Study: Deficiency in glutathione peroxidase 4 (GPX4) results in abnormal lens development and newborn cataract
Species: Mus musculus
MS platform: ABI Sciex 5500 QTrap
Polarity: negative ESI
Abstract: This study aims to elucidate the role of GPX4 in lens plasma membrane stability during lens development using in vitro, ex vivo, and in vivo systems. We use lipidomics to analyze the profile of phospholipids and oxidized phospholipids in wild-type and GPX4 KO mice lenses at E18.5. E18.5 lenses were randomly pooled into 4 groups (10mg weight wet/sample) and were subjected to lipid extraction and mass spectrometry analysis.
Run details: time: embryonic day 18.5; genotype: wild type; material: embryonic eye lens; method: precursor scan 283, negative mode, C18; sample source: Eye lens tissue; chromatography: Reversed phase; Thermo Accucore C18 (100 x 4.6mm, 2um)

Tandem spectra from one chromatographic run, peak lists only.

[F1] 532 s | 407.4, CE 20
moz <- c(139.0, 217.0, 239.0, 243.0, 263.0, 283.0, 284.2, 285.2, 286.9, 299.0, 301.0, 302.9, 303.9, 307.0, 315.1, 319.0, 321.0, 323.0, 327.0, 339.1, 347.0, 347.9, 363.2, 367.0, 367.9, 387.0, 388.0, 407.2)
I <- c(14, 8, 12, 7, 9, 8, 20, 100, 9, 22, 7, 7, 7, 18, 7, 17, 7, 11, 32, 20, 43, 8, 15, 45, 13, 71, 8, 85)

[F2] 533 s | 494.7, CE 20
moz <- c(303.0, 304.9, 307.0, 309.0, 311.0, 319.2, 320.9, 328.9, 331.0, 347.0, 349.0, 351.0, 355.0, 367.0, 368.9, 370.9, 374.9, 380.9, 386.9, 388.9, 390.9, 394.9, 408.9, 414.9, 434.9, 454.9, 474.9, 494.9)
I <- c(6, 7, 13, 6, 12, 8, 8, 8, 16, 12, 8, 20, 6, 6, 11, 11, 22, 6, 8, 7, 18, 14, 12, 31, 26, 29, 25, 100)

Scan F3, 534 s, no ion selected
moz <- c(401.4, 406.0, 450.0, 486.7, 496.1, 513.4, 559.3, 566.2, 582.2, 974.2)
I <- c(40, 100, 27, 93, 93, 40, 20, 53, 27, 100)

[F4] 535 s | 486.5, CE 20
moz <- c(187.0, 302.9, 313.1, 317.0, 319.0, 323.0, 334.9, 341.0, 343.0, 345.0, 353.0, 355.1, 358.9, 361.0, 362.9, 366.9, 379.0, 381.0, 383.0, 384.1, 385.2, 396.8, 406.9, 426.9, 442.2, 446.9, 466.9, 486.9)
I <- c(7, 18, 8, 11, 7, 85, 11, 11, 39, 10, 7, 7, 8, 18, 20, 11, 24, 8, 12, 8, 12, 9, 30, 8, 10, 25, 32, 100)

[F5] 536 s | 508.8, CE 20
moz <- c(300.9, 303.0, 305.0, 321.0, 325.0, 332.9, 335.0, 339.0, 340.9, 345.0, 348.9, 363.0, 365.0, 368.9, 380.9, 382.9, 385.0, 388.9, 400.9, 404.9, 408.9, 428.9, 441.2, 448.9, 468.9, 488.9, 508.4, 508.9)
I <- c(9, 11, 19, 12, 22, 7, 14, 7, 7, 18, 6, 11, 8, 14, 19, 14, 6, 8, 11, 13, 14, 29, 13, 21, 23, 34, 9, 100)

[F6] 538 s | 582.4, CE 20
moz <- c(172.1, 305.0, 335.0, 339.0, 355.0, 370.0, 373.0, 390.0, 393.0, 397.9, 399.0, 410.9, 414.0, 416.0, 416.9, 458.9, 462.0, 462.8, 481.9, 482.9, 496.8, 501.9, 523.0, 541.9, 543.0, 561.9, 562.8, 582.2)
I <- c(39, 100, 45, 24, 24, 23, 28, 31, 21, 45, 38, 23, 26, 29, 25, 26, 23, 22, 55, 28, 28, 28, 39, 62, 26, 28, 29, 63)

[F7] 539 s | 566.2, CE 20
moz <- c(223.0, 247.2, 289.0, 309.0, 312.1, 328.9, 342.1, 347.2, 348.0, 358.0, 362.0, 367.9, 380.9, 381.9, 386.1, 417.9, 421.9, 436.7, 442.0, 446.0, 465.9, 482.0, 485.9, 505.8, 506.4, 525.9, 545.9, 566.2)
I <- c(1, 2, 1, 1, 1, 1, 3, 1, 4, 2, 2, 5, 2, 2, 2, 1, 2, 1, 4, 2, 3, 1, 2, 1, 4, 3, 3, 100)

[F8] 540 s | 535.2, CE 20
moz <- c(312.3, 313.3, 314.0, 317.1, 327.0, 331.0, 350.9, 354.9, 367.0, 390.9, 415.0, 434.9, 454.9, 474.9, 494.9, 534.9, 535.2)
I <- c(29, 100, 5, 5, 6, 5, 9, 5, 8, 10, 7, 6, 9, 8, 10, 13, 6)

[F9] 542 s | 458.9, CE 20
moz <- c(295.0, 303.1, 307.0, 311.0, 313.0, 315.0, 317.0, 319.0, 331.0, 333.0, 335.0, 339.0, 344.9, 351.0, 353.0, 355.0, 359.0, 371.0, 372.9, 375.0, 379.0, 391.0, 394.9, 399.0, 418.9, 438.9, 440.9, 458.9)
I <- c(5, 5, 8, 6, 6, 19, 6, 6, 11, 8, 16, 9, 4, 7, 9, 22, 17, 5, 5, 10, 29, 7, 5, 27, 26, 36, 6, 100)

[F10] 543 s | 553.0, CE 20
moz <- c(305.0, 317.0, 318.9, 329.0, 337.0, 341.0, 342.9, 349.0, 364.9, 367.0, 368.9, 388.9, 405.0, 407.0, 408.9, 412.9, 424.9, 428.9, 432.9, 446.9, 448.9, 452.9, 472.9, 484.9, 492.9, 512.9, 532.9, 552.9)
I <- c(11, 15, 15, 11, 25, 14, 19, 15, 12, 19, 23, 18, 15, 18, 22, 12, 15, 12, 19, 15, 25, 25, 32, 14, 43, 28, 34, 100)

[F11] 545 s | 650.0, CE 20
moz <- c(313.0, 318.1, 335.0, 352.9, 365.3, 365.7, 366.1, 380.0, 385.9, 397.9, 418.0, 425.9, 435.1, 457.9, 466.0, 477.3, 485.9, 509.9, 529.9, 549.9, 569.9, 586.0, 590.0, 590.3, 609.8, 629.9, 649.9, 650.3)
I <- c(28, 16, 15, 17, 80, 15, 32, 17, 16, 21, 16, 26, 24, 14, 15, 23, 25, 19, 28, 34, 33, 16, 20, 15, 14, 35, 100, 27)

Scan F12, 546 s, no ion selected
moz <- c(438.4, 455.4, 463.7, 476.0, 508.0, 535.1, 559.0, 568.0, 650.0, 690.6, 930.4, 946.7, 958.2)
I <- c(26, 6, 32, 21, 25, 10, 10, 48, 5, 13, 11, 11, 100)

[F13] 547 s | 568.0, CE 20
moz <- c(283.2, 284.2, 298.2, 299.9, 312.1, 335.9, 340.1, 344.0, 353.9, 358.0, 363.9, 373.9, 383.0, 395.4, 404.0, 444.0, 447.9, 461.9, 463.9, 465.0, 467.8, 487.9, 488.1, 507.9, 522.2, 527.9, 547.9, 567.9)
I <- c(100, 74, 14, 10, 10, 10, 16, 16, 21, 24, 13, 18, 11, 11, 23, 14, 19, 18, 11, 11, 11, 20, 14, 11, 17, 22, 40, 56)

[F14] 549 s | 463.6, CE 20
moz <- c(187.0, 207.0, 211.0, 231.0, 255.2, 283.3, 300.0, 316.0, 318.0, 319.0, 320.0, 324.0, 338.9, 340.0, 344.0, 360.0, 364.0, 376.0, 383.9, 395.9, 403.0, 403.9, 419.2, 423.9, 443.9, 445.9, 463.3, 463.9)
I <- c(26, 13, 5, 5, 4, 100, 8, 7, 7, 6, 10, 5, 6, 11, 5, 7, 7, 5, 11, 5, 5, 19, 6, 15, 20, 8, 46, 50)

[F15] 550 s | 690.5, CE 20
moz <- c(309.0, 311.0, 326.9, 351.1, 352.9, 365.0, 392.9, 396.9, 418.9, 420.9, 430.9, 438.9, 447.0, 448.9, 465.0, 489.1, 490.9, 526.9, 530.8, 545.0, 547.0, 551.0, 566.9, 591.0, 610.9, 630.8, 631.1, 690.9)
I <- c(31, 31, 29, 25, 90, 37, 27, 46, 31, 39, 29, 47, 63, 46, 46, 34, 32, 42, 53, 36, 58, 39, 51, 69, 39, 58, 31, 100)

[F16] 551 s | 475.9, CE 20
moz <- c(172.1, 199.0, 214.1, 215.1, 220.1, 272.1, 284.1, 308.0, 312.0, 313.9, 316.0, 324.0, 332.0, 334.0, 346.1, 348.2, 356.0, 368.0, 372.0, 376.0, 395.9, 407.9, 412.0, 415.9, 430.2, 435.9, 455.9, 476.0)
I <- c(8, 8, 6, 6, 5, 6, 11, 10, 9, 8, 7, 7, 12, 8, 7, 9, 7, 6, 11, 13, 15, 11, 6, 26, 8, 24, 30, 100)

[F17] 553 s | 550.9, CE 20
moz <- c(319.1, 322.9, 327.0, 337.0, 339.0, 341.0, 343.0, 347.0, 351.0, 363.0, 367.0, 368.9, 386.9, 391.0, 402.9, 404.9, 406.9, 410.9, 423.0, 426.9, 431.0, 442.9, 450.9, 470.9, 490.9, 510.9, 530.9, 550.9)
I <- c(14, 14, 22, 23, 23, 27, 13, 57, 23, 23, 91, 14, 73, 18, 13, 15, 57, 37, 16, 19, 39, 13, 63, 43, 40, 53, 36, 100)

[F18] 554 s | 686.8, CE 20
moz <- c(278.2, 279.2, 331.0, 348.9, 369.0, 393.0, 398.9, 414.9, 419.0, 422.9, 442.9, 451.0, 480.9, 482.9, 485.8, 498.9, 502.9, 526.8, 542.9, 546.8, 560.8, 580.8, 583.0, 587.0, 627.0, 646.8, 666.9, 686.9)
I <- c(65, 88, 49, 42, 30, 36, 53, 57, 73, 45, 70, 34, 48, 38, 68, 34, 69, 34, 49, 31, 39, 30, 34, 47, 31, 55, 62, 100)

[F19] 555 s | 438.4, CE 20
moz <- c(315.0, 378.9, 381.2, 382.2, 423.2, 438.2)
I <- c(5, 5, 28, 100, 11, 80)

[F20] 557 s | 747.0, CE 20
moz <- c(379.0, 396.9, 401.0, 410.9, 429.0, 430.9, 444.9, 456.9, 466.9, 482.9, 498.9, 503.0, 522.9, 539.0, 543.0, 582.8, 586.9, 596.8, 602.8, 619.0, 624.9, 626.9, 646.9, 666.8, 686.8, 706.9, 726.8, 746.9)
I <- c(16, 24, 17, 26, 14, 14, 14, 23, 17, 15, 16, 49, 30, 25, 28, 19, 29, 18, 31, 15, 20, 20, 26, 19, 45, 34, 46, 100)

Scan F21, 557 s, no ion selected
moz <- c(421.2, 448.3, 535.5, 567.6, 621.6, 669.9, 690.4, 957.9)
I <- c(4, 4, 20, 100, 6, 6, 5, 10)

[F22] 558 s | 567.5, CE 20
moz <- c(283.2, 567.4)
I <- c(100, 4)

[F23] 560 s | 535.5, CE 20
moz <- c(225.1, 283.2, 312.3, 313.3, 313.8, 535.3)
I <- c(4, 30, 27, 100, 8, 9)

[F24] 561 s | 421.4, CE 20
moz <- c(163.0, 205.1, 227.2, 233.1, 255.3, 269.0, 283.3, 301.0, 341.0, 353.0, 359.0, 360.9, 361.2, 377.1, 380.9, 382.0, 393.0, 400.9, 403.3, 421.2, 421.8)
I <- c(2, 2, 2, 2, 2, 2, 40, 2, 8, 3, 2, 6, 2, 2, 2, 2, 4, 5, 2, 100, 11)

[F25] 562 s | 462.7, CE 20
moz <- c(283.2, 291.0, 299.0, 301.0, 307.0, 309.0, 311.0, 315.0, 317.0, 319.0, 321.0, 335.0, 337.0, 339.0, 343.0, 355.0, 356.9, 359.0, 363.0, 365.0, 382.9, 395.0, 399.0, 402.9, 416.7, 422.9, 442.9, 462.9)
I <- c(7, 7, 30, 9, 10, 10, 14, 7, 14, 45, 7, 12, 7, 28, 14, 11, 9, 14, 23, 8, 34, 6, 7, 38, 6, 39, 36, 100)

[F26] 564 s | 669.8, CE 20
moz <- c(283.3, 352.9, 354.0, 356.0, 358.0, 371.0, 378.9, 381.9, 385.9, 397.9, 406.0, 407.0, 412.9, 416.0, 426.0, 449.9, 456.0, 484.0, 485.9, 508.8, 521.8, 525.9, 529.9, 560.0, 589.9, 623.4, 649.8, 669.9)
I <- c(58, 23, 12, 19, 10, 15, 17, 21, 12, 22, 15, 11, 24, 15, 28, 11, 17, 14, 27, 11, 22, 13, 21, 12, 44, 20, 16, 100)

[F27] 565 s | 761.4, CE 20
moz <- c(158.9, 283.2, 321.0, 350.9, 368.9, 393.0, 407.0, 427.9, 432.8, 456.9, 470.0, 471.9, 472.9, 484.9, 508.8, 516.9, 534.9, 550.9, 556.9, 573.0, 576.9, 601.0, 612.9, 614.9, 620.9, 715.4, 721.0, 761.4)
I <- c(43, 45, 29, 37, 29, 31, 31, 29, 31, 63, 31, 57, 33, 41, 59, 73, 41, 29, 65, 67, 33, 51, 33, 37, 94, 100, 88, 92)

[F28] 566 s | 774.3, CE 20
moz <- c(297.4, 307.8, 309.0, 322.2, 332.1, 339.3, 339.7, 365.0, 385.9, 441.9, 457.0, 459.0, 481.9, 504.9, 506.0, 509.9, 511.0, 538.8, 550.9, 553.0, 567.9, 589.8, 633.9, 664.1, 674.0, 734.8, 754.8, 774.3)
I <- c(15, 22, 22, 15, 20, 100, 21, 16, 19, 15, 22, 19, 18, 15, 26, 20, 15, 19, 17, 20, 16, 22, 21, 87, 39, 41, 18, 18)

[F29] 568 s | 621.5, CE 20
moz <- c(215.1, 249.0, 318.0, 336.0, 344.9, 357.0, 357.9, 361.0, 365.9, 369.0, 377.0, 380.9, 402.2, 416.9, 445.2, 447.3, 453.6, 477.8, 483.9, 500.9, 542.0, 561.9, 575.3, 582.0, 601.8, 602.0, 621.4, 621.9)
I <- c(27, 11, 22, 15, 11, 8, 14, 7, 20, 21, 11, 8, 7, 9, 14, 12, 14, 9, 6, 11, 10, 6, 17, 20, 7, 7, 100, 39)

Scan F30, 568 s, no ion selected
moz <- c(413.4, 421.1, 463.2, 535.5, 586.5, 886.1, 938.1)
I <- c(22, 24, 27, 100, 14, 12, 12)

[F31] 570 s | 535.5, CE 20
moz <- c(283.3, 312.3, 313.3)
I <- c(10, 36, 100)

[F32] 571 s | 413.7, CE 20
moz <- c(131.0, 181.0, 246.8, 270.0, 294.0, 298.1, 305.0, 306.0, 307.0, 310.0, 313.0, 314.0, 315.9, 317.0, 325.0, 326.0, 330.0, 333.0, 334.0, 345.9, 353.9, 366.0, 367.3, 370.0, 374.0, 393.9, 395.9, 413.9)
I <- c(5, 5, 5, 8, 3, 6, 5, 5, 4, 8, 4, 15, 4, 4, 4, 7, 5, 3, 11, 5, 26, 8, 14, 3, 18, 38, 13, 100)

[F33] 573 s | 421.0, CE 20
moz <- c(201.1, 231.1, 255.1, 257.0, 267.0, 283.3, 292.9, 295.0, 297.0, 297.2, 301.0, 307.0, 313.0, 313.1, 317.0, 321.0, 325.0, 334.9, 337.0, 341.0, 352.9, 361.0, 372.9, 380.9, 400.9, 401.3, 402.9, 420.9)
I <- c(9, 10, 4, 4, 5, 7, 5, 3, 5, 3, 8, 7, 3, 12, 12, 17, 3, 6, 6, 32, 21, 30, 13, 39, 29, 3, 4, 100)

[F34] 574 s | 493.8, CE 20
moz <- c(246.1, 306.1, 307.9, 310.0, 321.0, 326.1, 330.0, 344.9, 346.0, 349.9, 354.0, 365.8, 368.0, 370.0, 373.9, 381.9, 390.0, 393.9, 409.9, 413.9, 434.0, 447.2, 447.9, 448.1, 449.9, 453.9, 473.9, 493.9)
I <- c(6, 8, 6, 10, 6, 6, 14, 7, 6, 23, 8, 15, 8, 15, 6, 7, 9, 12, 7, 17, 24, 17, 7, 5, 8, 25, 28, 100)

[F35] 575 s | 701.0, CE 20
moz <- c(312.3, 313.3, 600.8)
I <- c(50, 100, 4)

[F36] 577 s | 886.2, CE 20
moz <- c(153.0, 241.0, 283.2, 284.2, 297.1, 298.0, 303.2, 303.5, 304.3, 315.1, 315.9, 316.1, 417.2, 419.2, 420.2, 437.2, 439.2, 440.2, 486.9, 581.2, 582.2, 599.2, 600.1, 601.3, 602.0, 651.8, 885.8, 886.3)
I <- c(5, 1, 4, 1, 4, 7, 13, 3, 7, 2, 1, 1, 1, 17, 17, 1, 2, 1, 1, 7, 12, 3, 3, 1, 5, 1, 2, 100)

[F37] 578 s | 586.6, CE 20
moz <- c(301.0, 311.0, 323.1, 327.0, 333.0, 335.0, 355.0, 358.9, 374.9, 382.9, 391.0, 395.0, 396.9, 398.9, 402.9, 422.9, 438.9, 442.9, 446.9, 462.9, 466.9, 486.9, 526.9, 546.9, 566.9, 569.0, 586.3, 586.9)
I <- c(28, 16, 27, 15, 16, 36, 20, 17, 19, 22, 18, 17, 24, 24, 68, 85, 18, 32, 18, 28, 35, 38, 49, 81, 43, 28, 19, 100)

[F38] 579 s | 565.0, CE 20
moz <- c(315.0, 329.0, 331.0, 335.0, 341.0, 355.0, 357.0, 359.0, 360.9, 367.0, 369.0, 381.0, 391.0, 400.9, 405.0, 412.9, 416.9, 420.9, 421.5, 424.9, 444.9, 461.0, 464.9, 484.9, 505.0, 524.9, 544.9, 564.9)
I <- c(28, 24, 32, 17, 42, 22, 19, 72, 73, 16, 26, 95, 25, 60, 42, 35, 32, 54, 25, 27, 17, 25, 19, 28, 45, 29, 54, 100)

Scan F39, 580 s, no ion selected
moz <- c(405.5, 436.7, 456.7, 642.0, 885.5)
I <- c(100, 73, 20, 40, 7)

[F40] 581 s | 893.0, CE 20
moz <- c(301.0, 323.0, 375.0, 398.9, 401.1, 406.9, 438.9, 474.9, 479.0, 502.8, 520.9, 528.0, 535.0, 554.9, 580.0, 590.9, 613.0, 620.9, 628.8, 648.9, 650.9, 676.8, 706.9, 708.9, 752.8, 833.9, 872.7, 892.8)
I <- c(84, 43, 59, 54, 89, 43, 43, 49, 76, 59, 46, 65, 49, 46, 57, 59, 84, 73, 43, 59, 57, 95, 59, 46, 59, 49, 81, 100)

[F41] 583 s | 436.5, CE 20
moz <- c(267.0, 273.0, 293.0, 299.0, 304.9, 309.0, 311.0, 313.0, 314.3, 315.0, 317.0, 323.0, 329.0, 331.0, 333.0, 336.9, 344.9, 349.0, 352.9, 356.9, 368.9, 370.9, 373.0, 376.9, 396.9, 416.9, 418.9, 436.2)
I <- c(18, 38, 21, 11, 13, 26, 25, 58, 26, 14, 27, 16, 20, 20, 53, 24, 26, 13, 29, 94, 16, 13, 10, 83, 72, 97, 16, 100)

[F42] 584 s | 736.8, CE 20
moz <- c(307.0, 315.0, 336.3, 379.5, 388.9, 411.0, 420.9, 440.8, 460.9, 465.0, 486.9, 492.9, 514.9, 536.9, 568.9, 572.9, 576.9, 592.9, 610.9, 616.8, 632.9, 636.9, 676.9, 688.9, 697.0, 716.9, 718.8, 736.9)
I <- c(16, 20, 27, 31, 27, 20, 20, 18, 34, 17, 17, 56, 18, 43, 23, 19, 17, 24, 19, 34, 31, 27, 82, 17, 23, 47, 20, 100)

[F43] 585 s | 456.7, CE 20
moz <- c(205.2, 241.0, 269.0, 285.0, 299.0, 301.1, 309.0, 313.0, 317.1, 328.9, 331.0, 333.0, 337.0, 347.0, 349.0, 351.0, 352.9, 357.0, 369.0, 373.0, 377.0, 389.0, 394.9, 396.9, 416.9, 436.9, 438.9, 456.9)
I <- c(6, 4, 5, 5, 12, 6, 5, 11, 9, 9, 5, 12, 6, 5, 8, 8, 13, 24, 5, 8, 25, 5, 5, 35, 39, 27, 5, 100)

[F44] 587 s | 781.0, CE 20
moz <- c(299.1, 301.1, 355.1, 409.0, 412.0, 428.9, 434.9, 437.8, 453.0, 476.9, 480.9, 492.9, 506.8, 517.0, 536.8, 553.0, 556.8, 576.9, 582.8, 596.9, 656.9, 660.8, 700.9, 720.9, 740.8, 760.8, 762.9, 780.8)
I <- c(21, 39, 35, 24, 32, 72, 29, 28, 28, 40, 36, 32, 27, 24, 21, 28, 35, 28, 21, 26, 21, 28, 84, 40, 39, 91, 24, 100)

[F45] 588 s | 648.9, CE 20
moz <- c(338.9, 341.0, 352.9, 355.0, 365.0, 377.0, 391.0, 392.9, 400.9, 404.9, 421.0, 424.9, 445.0, 462.9, 464.9, 484.9, 502.9, 504.9, 508.9, 524.8, 528.9, 548.9, 564.9, 568.8, 588.9, 608.9, 628.9, 648.9)
I <- c(20, 15, 36, 14, 16, 15, 25, 14, 22, 17, 26, 39, 33, 27, 37, 39, 15, 26, 33, 24, 17, 40, 17, 43, 25, 17, 48, 100)

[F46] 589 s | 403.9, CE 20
moz <- c(200.0, 210.0, 232.2, 258.0, 280.0, 289.8, 298.0, 300.0, 303.9, 308.0, 314.0, 316.0, 318.4, 320.0, 324.0, 324.1, 326.0, 336.0, 340.3, 344.0, 344.1, 355.9, 358.0, 360.0, 363.9, 383.9, 385.9, 404.0)
I <- c(7, 11, 2, 3, 3, 4, 3, 10, 16, 2, 4, 3, 2, 8, 12, 8, 3, 18, 10, 14, 3, 3, 7, 7, 37, 30, 4, 100)

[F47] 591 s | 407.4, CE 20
moz <- c(121.0, 131.0, 171.0, 235.1, 242.9, 263.0, 282.9, 299.1, 301.0, 303.0, 307.0, 319.0, 321.0, 327.0, 337.0, 339.0, 343.0, 346.9, 347.9, 361.0, 361.2, 363.0, 367.0, 367.9, 387.0, 387.4, 388.9, 407.2)
I <- c(5, 5, 5, 8, 5, 10, 13, 5, 6, 16, 30, 15, 9, 26, 9, 22, 8, 52, 6, 6, 25, 5, 53, 8, 56, 6, 5, 100)

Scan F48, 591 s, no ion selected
moz <- c(958.5)
I <- c(100)

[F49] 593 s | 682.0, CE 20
moz <- c(169.0, 171.0, 303.0, 305.1, 312.3, 313.9, 322.9, 356.0, 367.3, 373.9, 385.0, 400.0, 414.0, 428.9, 477.9, 481.8, 522.0, 542.0, 557.9, 561.9, 581.9, 601.9, 617.8, 621.9, 641.8, 661.9, 681.9, 682.4)
I <- c(18, 17, 29, 18, 74, 21, 18, 14, 50, 20, 13, 14, 20, 21, 19, 14, 19, 28, 17, 18, 36, 14, 15, 30, 27, 37, 100, 30)

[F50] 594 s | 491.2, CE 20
moz <- c(299.0, 300.9, 307.0, 317.0, 318.9, 320.9, 323.0, 325.0, 327.0, 329.0, 343.0, 345.0, 347.0, 351.0, 365.0, 367.0, 371.0, 381.0, 387.0, 390.9, 403.0, 410.9, 426.9, 430.9, 450.9, 470.9, 491.0, 491.4)
I <- c(9, 8, 21, 10, 12, 6, 13, 7, 18, 11, 11, 16, 19, 9, 9, 28, 19, 6, 10, 15, 12, 26, 6, 25, 15, 27, 100, 13)

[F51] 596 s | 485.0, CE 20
moz <- c(312.3, 313.3, 357.0, 365.0, 384.9, 424.9, 464.9, 484.9)
I <- c(39, 100, 6, 5, 5, 5, 6, 18)
